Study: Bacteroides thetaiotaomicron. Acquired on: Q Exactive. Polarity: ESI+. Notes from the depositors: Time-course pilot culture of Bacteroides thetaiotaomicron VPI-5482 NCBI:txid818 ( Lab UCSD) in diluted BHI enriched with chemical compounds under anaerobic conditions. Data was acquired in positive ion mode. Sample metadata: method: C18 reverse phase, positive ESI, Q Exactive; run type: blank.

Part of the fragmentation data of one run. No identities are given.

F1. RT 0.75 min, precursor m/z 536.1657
73.047 , 25
90.087 , 3
91.057 , 19
149.045 , 44
167.055 , 40
221.085 , 5
223.064 , 8
239.096 , 9
281.052 , 31
283.031 , 7
299.062 , 100
344.976 , 17
359.028 , 5
415.038 , 10
424.238 , 4
498.445 , 5

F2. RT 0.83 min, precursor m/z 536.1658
73.047 , 15
91.058 , 15
149.045 , 35
167.056 , 32
221.084 , 6
223.064 , 7
225.043 , 5
239.095 , 8
281.051 , 32
283.031 , 5
299.062 , 100
344.977 , 11
359.030 , 7
415.038 , 8

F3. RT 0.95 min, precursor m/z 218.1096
67.932 , 2
88.022 , 3
203.085 , 23
218.109 , 100

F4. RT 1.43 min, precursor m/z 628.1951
73.047 , 67
91.057 , 71
114.073 , 8
149.045 , 14
167.056 , 13
223.064 , 69
225.043 , 37
227.023 , 6
268.978 , 10
281.051 , 12
285.010 , 63
297.083 , 7
299.062 , 42
355.070 , 100
359.029 , 19
371.102 , 31
373.081 , 5
429.090 , 5

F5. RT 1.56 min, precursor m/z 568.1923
73.047 , 32
91.057 , 43
114.073 , 5
149.045 , 17
167.056 , 18
223.064 , 39
225.043 , 21
237.080 , 100
239.095 , 5
281.052 , 22
285.010 , 32
297.083 , 7
299.062 , 88
344.977 , 5
355.070 , 62
359.028 , 8
371.101 , 19
415.039 , 5

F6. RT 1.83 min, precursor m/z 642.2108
73.047 , 71
91.057 , 71
114.073 , 8
149.045 , 15
167.055 , 13
221.085 , 6
223.064 , 27
225.043 , 17
237.080 , 90
239.095 , 6
268.979 , 8
281.051 , 13
285.010 , 66
297.083 , 7
299.062 , 44
355.070 , 100
359.030 , 20
371.101 , 20

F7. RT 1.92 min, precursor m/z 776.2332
73.047 , 89
91.057 , 81
114.074 , 10
149.045 , 30
167.056 , 26
223.064 , 45
225.043 , 31
227.022 , 5
268.978 , 13
281.051 , 21
285.010 , 63
297.083 , 9
299.062 , 78
341.018 , 7
355.070 , 100
359.029 , 40
371.102 , 27
429.091 , 17

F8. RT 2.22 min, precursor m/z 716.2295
73.047 , 59
91.057 , 69
114.073 , 7
149.045 , 17
167.056 , 21
223.064 , 26
225.043 , 23
237.079 , 100
268.980 , 8
281.052 , 10
285.010 , 41
299.062 , 45
341.016 , 8
355.070 , 67
359.028 , 39
371.102 , 17
429.090 , 16
548.264 , 6

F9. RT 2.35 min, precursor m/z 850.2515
73.047 , 83
91.057 , 97
149.045 , 28
167.055 , 26
223.063 , 28
225.043 , 26
227.023 , 8
239.094 , 10
268.978 , 8
281.051 , 16
285.010 , 74
299.062 , 60
355.070 , 100
359.029 , 31
371.101 , 26
429.087 , 14
601.071 , 8
606.245 , 8

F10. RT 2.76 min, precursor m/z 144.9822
62.930 , 17
72.009 , 2
72.081 , 3
81.015 , 7
99.044 , 3
100.112 , 97
103.956 , 32
121.966 , 100
122.019 , 3
144.982 , 9

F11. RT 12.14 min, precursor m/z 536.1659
73.047 , 20
91.057 , 16
149.045 , 33
167.056 , 33
221.085 , 7
223.064 , 7
225.043 , 4
239.095 , 7
243.186 , 2
281.051 , 35
283.030 , 5
299.062 , 100
322.079 , 2
344.976 , 12
359.028 , 6
415.037 , 6

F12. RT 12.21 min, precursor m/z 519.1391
62.990 , 2
73.047 , 24
91.057 , 28
149.045 , 42
167.056 , 44
221.086 , 6
223.064 , 7
225.044 , 7
239.096 , 6
281.051 , 32
283.032 , 8
299.062 , 100
344.977 , 16
359.028 , 6
398.867 , 2
415.036 , 4

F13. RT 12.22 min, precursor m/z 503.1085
73.047 , 29
91.057 , 32
114.074 , 5
134.957 , 2
149.045 , 65
167.056 , 60
182.123 , 3
221.085 , 12
239.095 , 17
281.052 , 26
283.031 , 8
299.062 , 100
344.976 , 21
359.030 , 7
415.038 , 6

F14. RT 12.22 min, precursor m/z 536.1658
73.047 , 25
91.057 , 11
149.045 , 44
167.056 , 27
221.085 , 8
223.064 , 6
225.043 , 6
239.095 , 8
281.051 , 33
283.031 , 5
299.062 , 100
344.977 , 10
359.029 , 6
415.037 , 8

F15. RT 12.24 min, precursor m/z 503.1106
73.047 , 31
91.058 , 35
114.073 , 3
149.045 , 67
167.056 , 62
190.071 , 2
221.085 , 10
225.043 , 2
239.096 , 15
281.052 , 33
283.031 , 9
299.062 , 100
322.076 , 2
344.977 , 22
359.030 , 9
415.038 , 8

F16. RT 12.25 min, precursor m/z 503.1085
73.047 , 33
91.057 , 32
114.074 , 3
149.045 , 65
167.056 , 56
190.073 , 2
221.085 , 11
239.095 , 13
266.998 , 2
281.051 , 28
283.031 , 8
299.062 , 100
341.020 , 2
344.977 , 22
359.029 , 9
415.037 , 9

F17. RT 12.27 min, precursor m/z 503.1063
61.011 , 2
73.047 , 40
91.057 , 33
114.074 , 2
149.045 , 71
167.055 , 63
190.071 , 3
221.084 , 11
225.044 , 3
239.095 , 15
281.051 , 29
281.081 , 2
283.031 , 9
299.062 , 100
341.019 , 2
344.977 , 20
359.029 , 11
415.037 , 9

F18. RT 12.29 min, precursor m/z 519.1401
73.047 , 24
91.057 , 24
114.073 , 3
149.045 , 39
167.056 , 37
221.085 , 7
223.064 , 6
225.043 , 7
239.095 , 8
281.051 , 29
283.031 , 8
299.062 , 100
344.977 , 16
359.029 , 6
415.037 , 7

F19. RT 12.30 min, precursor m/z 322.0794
267.000 , 2
281.051 , 26
283.030 , 14
299.062 , 100

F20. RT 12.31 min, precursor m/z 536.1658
73.047 , 27
91.057 , 11
149.045 , 49
167.056 , 26
221.085 , 7
223.064 , 7
225.043 , 7
239.095 , 8
281.051 , 32
283.031 , 5
299.062 , 100
344.977 , 12
359.029 , 7
415.038 , 6

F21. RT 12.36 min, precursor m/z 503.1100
73.047 , 30
91.057 , 30
149.045 , 64
151.913 , 4
167.056 , 65
180.000 , 4
221.085 , 12
239.095 , 15
263.975 , 5
281.052 , 31
283.031 , 11
299.062 , 100
344.976 , 22
359.029 , 11
415.038 , 12

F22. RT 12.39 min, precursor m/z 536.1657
73.047 , 19
91.057 , 15
149.045 , 37
167.056 , 31
221.085 , 7
223.064 , 7
225.043 , 6
239.095 , 8
281.051 , 31
283.031 , 6
299.062 , 100
344.977 , 10
359.029 , 6
415.037 , 7

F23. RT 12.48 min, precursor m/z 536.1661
73.047 , 19
91.058 , 18
149.045 , 38
167.056 , 36
221.085 , 8
223.064 , 6
225.043 , 7
239.096 , 8
281.052 , 29
283.031 , 8
299.062 , 100
344.977 , 11
359.029 , 6
415.037 , 7

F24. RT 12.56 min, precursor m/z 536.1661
73.047 , 17
91.057 , 15
149.045 , 36
167.056 , 28
221.085 , 6
223.064 , 6
225.043 , 5
239.095 , 7
281.052 , 28
283.031 , 6
299.062 , 100
322.081 , 2
344.977 , 11
359.029 , 6
415.037 , 6

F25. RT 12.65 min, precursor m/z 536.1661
73.047 , 18
91.057 , 16
114.073 , 2
149.045 , 33
163.873 , 2
167.056 , 25
177.084 , 2
221.084 , 8
223.063 , 4
225.043 , 5
239.095 , 7
281.052 , 26
283.032 , 5
299.062 , 100
344.976 , 10
359.031 , 5
415.036 , 5

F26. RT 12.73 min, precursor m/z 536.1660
73.047 , 18
76.068 , 3
91.057 , 13
149.045 , 30
167.056 , 25
221.084 , 4
223.063 , 8
239.096 , 8
281.052 , 29
283.031 , 6
299.062 , 100
344.977 , 8
359.028 , 5

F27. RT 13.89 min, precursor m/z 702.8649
90.977 , 55
158.964 , 62
226.952 , 100
318.685 , 2
362.928 , 10
543.104 , 3

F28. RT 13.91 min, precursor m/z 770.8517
73.944 , 3
90.977 , 51
158.964 , 54
189.124 , 2
190.870 , 2
226.952 , 100
362.927 , 10
447.287 , 3
451.484 , 3
528.192 , 3
691.564 , 3

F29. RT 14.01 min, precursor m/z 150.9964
68.943 , 2
68.994 , 2
77.999 , 36
82.014 , 3
87.004 , 100
89.008 , 4
96.009 , 4
98.014 , 10
99.014 , 4
100.024 , 5
110.009 , 4
110.020 , 17
112.967 , 8
113.964 , 79
118.968 , 2
128.019 , 9
131.974 , 17
141.984 , 3

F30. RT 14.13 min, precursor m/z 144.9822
62.930 , 17
72.009 , 9
81.015 , 16
90.020 , 4
99.044 , 3
100.112 , 54
103.956 , 31
121.966 , 100
122.019 , 6
131.962 , 2
144.982 , 10
